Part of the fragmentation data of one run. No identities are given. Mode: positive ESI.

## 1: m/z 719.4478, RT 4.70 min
LARGE, above 33% of base peak:
719.4481
MEDIUM, 8-33%:
247.1328
SMALL, below 8%:
193.1783,204.1145,232.8544,377.1845,397.2389,493.2939,523.3089,681.0884

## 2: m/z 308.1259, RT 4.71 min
LARGE, above 33% of base peak:
123.1188,308.1302
MEDIUM, 8-33%:
81.0709,95.0870,105.0709,133.1031,181.0846,185.9426,202.1095

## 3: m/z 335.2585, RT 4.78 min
LARGE, above 33% of base peak:
81.0712,95.0862,335.2635
MEDIUM, 8-33%:
79.0553,93.0713,107.0866,109.1028,119.0865,123.1179,136.0535

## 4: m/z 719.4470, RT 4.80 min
LARGE, above 33% of base peak:
719.4484
MEDIUM, 8-33%:
247.1341,689.4474
SMALL, below 8%:
204.1139,261.2250,397.2389,463.2872,475.2879,493.2942,507.3151

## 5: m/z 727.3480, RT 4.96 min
LARGE, above 33% of base peak:
727.3507
MEDIUM, 8-33%:
147.0441,181.1249,537.3024
SMALL, below 8%:
125.0613,163.1122,167.1091,184.0758,393.1078,538.3193

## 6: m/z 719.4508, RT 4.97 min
LARGE, above 33% of base peak:
719.4487
MEDIUM, 8-33%:
204.1126,247.1348
SMALL, below 8%:
184.0759,189.0905,367.2290,409.2403,507.3158,523.3099,689.4562

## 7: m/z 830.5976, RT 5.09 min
LARGE, above 33% of base peak:
298.2739
MEDIUM, 8-33%:
242.2479,280.2633,299.2772
SMALL, below 8%:
263.2365,281.2676,316.2846

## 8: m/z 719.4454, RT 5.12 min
LARGE, above 33% of base peak:
719.4499
MEDIUM, 8-33%:
184.0733,204.1124,243.1359
SMALL, below 8%:
137.0587,247.1344,301.1827,397.2411,489.3078,523.3171

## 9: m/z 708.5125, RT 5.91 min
LARGE, above 33% of base peak:
439.2032,495.2657,496.2692,551.3283,607.3912,663.4532
MEDIUM, 8-33%:
383.1405,552.3320,608.3943,664.4568

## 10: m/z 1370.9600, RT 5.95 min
LARGE, above 33% of base peak:
439.2032,495.2658,551.3284,607.3912,663.4534
MEDIUM, 8-33%:
383.1407,496.2693,552.3322,608.3945,664.4569

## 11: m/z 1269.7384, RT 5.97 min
LARGE, above 33% of base peak:
607.2915,608.2943
MEDIUM, 8-33%:
547.2703,548.2732
SMALL, below 8%:
461.2321

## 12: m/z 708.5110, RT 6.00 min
LARGE, above 33% of base peak:
439.2032,495.2658,496.2691,551.3284,607.3911,663.4536
MEDIUM, 8-33%:
383.1404,552.3318,608.3941,664.4569

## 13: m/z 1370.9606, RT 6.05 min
LARGE, above 33% of base peak:
439.2033,495.2658,551.3285,607.3912,663.4534
MEDIUM, 8-33%:
383.1407,496.2693,552.3320,608.3949,664.4573

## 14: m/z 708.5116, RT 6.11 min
LARGE, above 33% of base peak:
439.2033,495.2658,496.2693,551.3284,607.3912,663.4532
MEDIUM, 8-33%:
383.1404,552.3319,608.3943,664.4571

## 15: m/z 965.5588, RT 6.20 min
LARGE, above 33% of base peak:
267.1127,279.1126,295.1074,327.0973,687.2656
MEDIUM, 8-33%:
296.1115,299.1027,623.2145,655.2409,688.2681

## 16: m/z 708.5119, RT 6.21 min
LARGE, above 33% of base peak:
439.2028,495.2658,496.2798,551.3286,607.3911,608.3943,663.4556
MEDIUM, 8-33%:
383.1402,552.3318,664.4568

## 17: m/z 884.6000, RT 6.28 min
LARGE, above 33% of base peak:
110.0716,112.0872
MEDIUM, 8-33%:
111.0931,547.2334,607.2555
SMALL, below 8%:
335.2620,608.2664

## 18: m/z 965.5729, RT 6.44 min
LARGE, above 33% of base peak:
267.1128,279.1128,295.1075,327.0978,687.2647,688.2683,965.5836
MEDIUM, 8-33%:
268.1175,283.1432,296.1122

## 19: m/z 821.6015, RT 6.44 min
LARGE, above 33% of base peak:
81.0705,95.0872,283.2635,335.2581,336.2681
MEDIUM, 8-33%:
93.0713,109.1029,135.1179,158.0836,337.2781

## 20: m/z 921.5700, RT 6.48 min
LARGE, above 33% of base peak:
497.2542,581.2391,582.2428
MEDIUM, 8-33%:
498.2683,549.2238,550.2308,583.2632,625.2815,643.2792,921.5750

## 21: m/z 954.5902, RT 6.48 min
LARGE, above 33% of base peak:
81.0713,95.0860,335.2580
MEDIUM, 8-33%:
93.0713,107.0870,109.1028,121.1030,135.1186,336.2676,613.4933

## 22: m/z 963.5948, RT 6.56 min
LARGE, above 33% of base peak:
963.6012
MEDIUM, 8-33%:
85.0299,97.0300,267.1174,295.1129,327.1034,405.1400,681.3449,682.3544,685.3938

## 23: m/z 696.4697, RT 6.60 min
LARGE, above 33% of base peak:
383.1407,437.1880,439.2028,511.2612,512.2649,567.3260,623.3871,624.3907,679.4495,680.4463

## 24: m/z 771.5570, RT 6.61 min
LARGE, above 33% of base peak:
771.5585
MEDIUM, 8-33%:
184.0761
SMALL, below 8%:
87.0455,95.0871,115.0772,117.0920,175.1343,519.3047,571.3892,651.5420

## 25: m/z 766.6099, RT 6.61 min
LARGE, above 33% of base peak:
195.0030,227.2005
MEDIUM, 8-33%:
228.2040
SMALL, below 8%:
95.0862,151.0753,199.1695,255.2318,335.2581

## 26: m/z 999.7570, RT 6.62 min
LARGE, above 33% of base peak:
313.1805,553.3898,554.3935
MEDIUM, 8-33%:
227.2046,314.1845

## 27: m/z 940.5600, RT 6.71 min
LARGE, above 33% of base peak:
556.1964,557.1973,558.1968,629.2251,630.2285,631.2266
MEDIUM, 8-33%:
497.1937,498.1938,683.3682
SMALL, below 8%:
661.2645

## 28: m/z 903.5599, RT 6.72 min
LARGE, above 33% of base peak:
581.2398,582.2432,583.2513
MEDIUM, 8-33%:
409.2082,522.2288,549.2264,625.2780,626.2798,860.5651
SMALL, below 8%:
555.2680

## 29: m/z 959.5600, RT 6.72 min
LARGE, above 33% of base peak:
681.3461,959.5684
MEDIUM, 8-33%:
81.0713,85.0298,95.0870,335.2567,405.1445,519.2925,539.2421,682.3487

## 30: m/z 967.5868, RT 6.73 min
LARGE, above 33% of base peak:
967.5971
MEDIUM, 8-33%:
97.0297,281.1342,711.3707
SMALL, below 8%:
385.1079,433.1372,521.3174,687.3650,688.3697,712.3674

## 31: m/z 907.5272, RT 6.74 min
LARGE, above 33% of base peak:
553.2208,554.2241
MEDIUM, 8-33%:
525.2260,629.2376
SMALL, below 8%:
526.2283,555.2253,630.2409

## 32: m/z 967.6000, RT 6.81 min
LARGE, above 33% of base peak:
281.1330,385.1099,967.5913
MEDIUM, 8-33%:
253.1012,253.1367,283.2665,353.0818,520.1808,711.3665,712.3687

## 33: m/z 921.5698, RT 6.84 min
LARGE, above 33% of base peak:
497.2549,498.2585,581.2383,582.2449,643.2742
MEDIUM, 8-33%:
570.2932,599.2695,625.2645,642.2808,921.5730

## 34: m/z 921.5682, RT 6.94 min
LARGE, above 33% of base peak:
497.2548,581.2382,582.2440
MEDIUM, 8-33%:
498.2579,569.2274,570.2950,583.2662,599.2700,625.2797,643.2766

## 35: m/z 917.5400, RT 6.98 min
LARGE, above 33% of base peak:
579.2239,580.2271,639.2434
MEDIUM, 8-33%:
561.2136,562.2266,593.2407,621.2336,622.2370,638.2323,640.2478

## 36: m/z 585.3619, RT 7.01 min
LARGE, above 33% of base peak:
313.1806,345.1526
MEDIUM, 8-33%:
314.1841,346.1555
SMALL, below 8%:
263.2027,295.1752,312.1775,345.1129,347.1559

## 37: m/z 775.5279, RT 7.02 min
LARGE, above 33% of base peak:
775.5319
MEDIUM, 8-33%:
81.0713,95.0868,184.0761,281.2526,497.3113,519.2935,520.3057
SMALL, below 8%:
83.0866,498.3180

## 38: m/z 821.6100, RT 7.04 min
LARGE, above 33% of base peak:
821.6047
MEDIUM, 8-33%:
803.5925,804.6179
SMALL, below 8%:
81.0710,117.0919,309.2822,585.4064,655.5479,656.5634,805.5974

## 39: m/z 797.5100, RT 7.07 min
LARGE, above 33% of base peak:
519.2925,797.5118
MEDIUM, 8-33%:
81.0712,93.0714,95.0860,107.0871,109.1028,151.0755,191.1068,520.2966

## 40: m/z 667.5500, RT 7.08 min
LARGE, above 33% of base peak:
667.5450
SMALL, below 8%:
75.0652,81.0711,87.0452,95.0870,151.0763,204.2229,255.2359,311.2990,492.1003

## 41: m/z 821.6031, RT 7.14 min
LARGE, above 33% of base peak:
821.6043
MEDIUM, 8-33%:
803.6085
SMALL, below 8%:
81.0709,155.1864,171.9052,184.0760,684.1758,804.5985

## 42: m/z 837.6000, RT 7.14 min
LARGE, above 33% of base peak:
227.2008,255.2359,313.2740,583.2557,613.4775,837.5980
MEDIUM, 8-33%:
81.0711,117.0924,337.2798,819.6028

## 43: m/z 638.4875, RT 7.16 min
LARGE, above 33% of base peak:
638.4839
SMALL, below 8%:
81.0713,93.0711,95.0871,109.1023,283.2662,311.2987,335.2644,357.2456,359.2617

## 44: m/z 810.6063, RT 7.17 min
LARGE, above 33% of base peak:
810.6058
SMALL, below 8%:
81.0713,95.0871,109.1027,184.0760,261.2254,313.2731,335.2570,341.3059,500.3186

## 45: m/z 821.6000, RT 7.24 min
LARGE, above 33% of base peak:
821.6062
SMALL, below 8%:
81.0709,146.9832,234.1445,428.7163,450.1182,574.5679,803.6108,804.6115,816.8854

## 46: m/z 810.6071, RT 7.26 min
LARGE, above 33% of base peak:
810.6063
MEDIUM, 8-33%:
313.2736
SMALL, below 8%:
81.0712,95.0869,109.1025,146.9833,184.0737,335.2682,500.3296,551.5159

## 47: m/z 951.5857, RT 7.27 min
LARGE, above 33% of base peak:
613.2625,641.2600,642.2658,919.5543,920.5643
MEDIUM, 8-33%:
325.1614,595.2607,605.2468,883.4778,885.4901

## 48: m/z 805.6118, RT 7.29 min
LARGE, above 33% of base peak:
805.6109
MEDIUM, 8-33%:
184.0735
SMALL, below 8%:
81.0708,86.0979,95.0871,117.0922,146.9839,655.5529,656.5583,746.4943

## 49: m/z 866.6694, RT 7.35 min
LARGE, above 33% of base peak:
866.6692
SMALL, below 8%:
117.0921,146.9828,184.0759,500.3259,617.4703,638.4924,641.5103,642.5245,800.5406

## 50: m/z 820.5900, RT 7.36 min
LARGE, above 33% of base peak:
820.5908
SMALL, below 8%:
117.0922,133.0207,158.1194,184.0754,415.1302,704.3890,803.6025

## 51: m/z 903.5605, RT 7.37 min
LARGE, above 33% of base peak:
581.2391,582.2444,625.2648
MEDIUM, 8-33%:
549.2121,550.2184,565.2427,575.2665,583.2517,626.2676,903.5577

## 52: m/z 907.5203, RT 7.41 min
LARGE, above 33% of base peak:
495.1660,496.1690,569.2033,570.2053,628.2164,629.2206,630.2210
MEDIUM, 8-33%:
541.2088,553.2209,597.1971

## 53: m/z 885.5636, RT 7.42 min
LARGE, above 33% of base peak:
547.2337,548.2370,607.2545
MEDIUM, 8-33%:
519.2401,579.2612,606.2468,608.2581,609.2655
SMALL, below 8%:
549.2513,605.2482

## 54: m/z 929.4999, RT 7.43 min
LARGE, above 33% of base peak:
574.1828,575.1876,576.1910,651.2061,652.2073
MEDIUM, 8-33%:
577.1893,591.1858,619.1826,792.5932,793.5979

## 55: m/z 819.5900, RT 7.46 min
LARGE, above 33% of base peak:
801.5722,819.5918
MEDIUM, 8-33%:
363.1991,431.2645,499.3281,802.5753,803.5844
SMALL, below 8%:
432.2643,513.3438,719.5034

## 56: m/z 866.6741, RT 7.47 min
LARGE, above 33% of base peak:
866.6691
MEDIUM, 8-33%:
641.5093
SMALL, below 8%:
87.0452,95.0864,117.0924,146.9834,184.0760,617.4678,642.5228,800.5376

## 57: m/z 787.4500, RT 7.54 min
LARGE, above 33% of base peak:
184.0734,198.9743,787.4527
SMALL, below 8%:
86.0969,199.9809,216.9849,608.5641

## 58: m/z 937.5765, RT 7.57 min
LARGE, above 33% of base peak:
937.5840
MEDIUM, 8-33%:
95.0871,313.2739,314.2830,339.2889,551.2061,577.5179,659.2568,659.3739,681.3476

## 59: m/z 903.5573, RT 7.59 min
LARGE, above 33% of base peak:
565.2437,566.2482,624.2590,625.2644,626.2698
MEDIUM, 8-33%:
491.2173,537.2567,550.2332,581.2493,595.2654

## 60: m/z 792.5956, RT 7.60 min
LARGE, above 33% of base peak:
792.5950
SMALL, below 8%:
81.0712,95.0868,184.0734,335.2575,376.3247,482.3085,483.3221,612.5409,630.5585

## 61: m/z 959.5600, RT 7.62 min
LARGE, above 33% of base peak:
335.2574,341.3049,681.3441,959.5551
MEDIUM, 8-33%:
95.0868,261.2242,519.3019,682.3618
SMALL, below 8%:
85.0297,93.0712

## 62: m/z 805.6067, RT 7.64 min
LARGE, above 33% of base peak:
184.0732,805.6089
MEDIUM, 8-33%:
86.0979,146.9837
SMALL, below 8%:
81.0709,95.0869,311.2971,621.4908,636.4798,746.4991

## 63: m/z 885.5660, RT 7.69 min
LARGE, above 33% of base peak:
547.2341,607.2549,608.2588
MEDIUM, 8-33%:
519.2452,548.2375,549.2586,579.2509,605.2488,606.2568,609.2776

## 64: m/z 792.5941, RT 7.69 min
LARGE, above 33% of base peak:
792.5952
SMALL, below 8%:
81.0712,86.0975,93.0714,95.0872,146.9836,184.0732,283.2674,335.2582,482.3087

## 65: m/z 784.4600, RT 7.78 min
LARGE, above 33% of base peak:
184.0733
MEDIUM, 8-33%:
86.0970,185.0769
SMALL, below 8%:
124.9999,186.0777,277.1796,643.4534

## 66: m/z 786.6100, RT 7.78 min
LARGE, above 33% of base peak:
184.0733
MEDIUM, 8-33%:
86.0969,198.9742
SMALL, below 8%:
124.9999,137.0597,185.0768,277.1796

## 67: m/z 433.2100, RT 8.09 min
LARGE, above 33% of base peak:
155.0703,433.2067
MEDIUM, 8-33%:
111.0445,156.0761,173.0833,217.1073,389.1864
SMALL, below 8%:
83.0506,90.9779

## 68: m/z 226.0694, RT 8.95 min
LARGE, above 33% of base peak:
90.9781,158.0812
MEDIUM, 8-33%:
159.0859,163.9431,165.0437,170.0838,181.9533,184.9716,203.9409
SMALL, below 8%:
128.9525

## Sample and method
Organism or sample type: Zea mays
Instrument: Q-Exactive
Study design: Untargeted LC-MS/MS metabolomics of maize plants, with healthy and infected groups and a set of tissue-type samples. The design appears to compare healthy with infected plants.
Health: infected
Method: Q-Exactive LC-MS/MS
Title: 3D-Maize I
MassIVE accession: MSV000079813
